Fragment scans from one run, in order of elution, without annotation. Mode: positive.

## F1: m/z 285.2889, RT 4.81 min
Medium, 8 to 33%: 276.1370; 241.2339; 240.2674; 240.1435; 239.0882; 228.2315; 224.1713; 141.0566 | Large, over 33%: 285.2858; 240.2323

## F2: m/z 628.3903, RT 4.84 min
Large, over 33%: 626.3326; 573.1204; 423.7911; 283.6868; 283.0643; 269.2482; 168.1100; 145.1876; 133.0860; 87.0443

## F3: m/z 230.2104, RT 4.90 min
Medium, 8 to 33%: 215.1386; 113.0916 | Large, over 33%: 230.2093; 220.1241; 212.2081; 200.0944; 195.1369; 155.1451; 95.0821; 76.0760

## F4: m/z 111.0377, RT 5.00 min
Large, over 33%: 102.0380; 99.9066; 91.0246; 74.9734

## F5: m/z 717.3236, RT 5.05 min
Medium, 8 to 33%: 644.8753; 410.2606; 319.0089; 221.1307; 171.1417 | Large, over 33%: 717.3301; 419.2359; 258.9254; 180.0421; 149.0987

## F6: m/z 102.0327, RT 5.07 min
Medium, 8 to 33%: 88.0935 | Large, over 33%: 97.0273; 88.0210

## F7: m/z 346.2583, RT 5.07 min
Large, over 33%: 339.1729; 329.0019; 306.9326; 253.0003; 227.2175; 211.1247; 176.9877; 176.1133; 162.2010; 93.0679

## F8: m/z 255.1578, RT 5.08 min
Large, over 33%: 227.1300; 226.1310; 219.1345; 209.1203; 185.0242; 176.0764; 173.0899; 146.1135; 123.0783; 101.0603

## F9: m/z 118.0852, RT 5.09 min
Small, up to 8%: 113.5825 | Large, over 33%: 118.0859

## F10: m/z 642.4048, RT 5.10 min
Large, over 33%: 572.2971; 490.3535; 408.3824; 353.0261; 351.1564; 283.2615; 281.0843; 181.1267; 163.0579; 146.0895

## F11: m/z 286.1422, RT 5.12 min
Medium, 8 to 33%: 271.2401; 269.1763; 253.1743; 240.2317; 232.1251; 172.0010; 171.0403; 157.0747; 93.0690 | Large, over 33%: 201.0532

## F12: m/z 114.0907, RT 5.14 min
Medium, 8 to 33%: 114.1531; 114.1113; 113.9069; 113.0936 | Large, over 33%: 114.0906

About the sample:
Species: Homo sapiens
Mass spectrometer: maXis
Material: skin swab, Face
Time: week 9
Treatment: personal products resumed
Method: C18 positive ESI, maXis Q-TOF
Clinical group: healthy
Study: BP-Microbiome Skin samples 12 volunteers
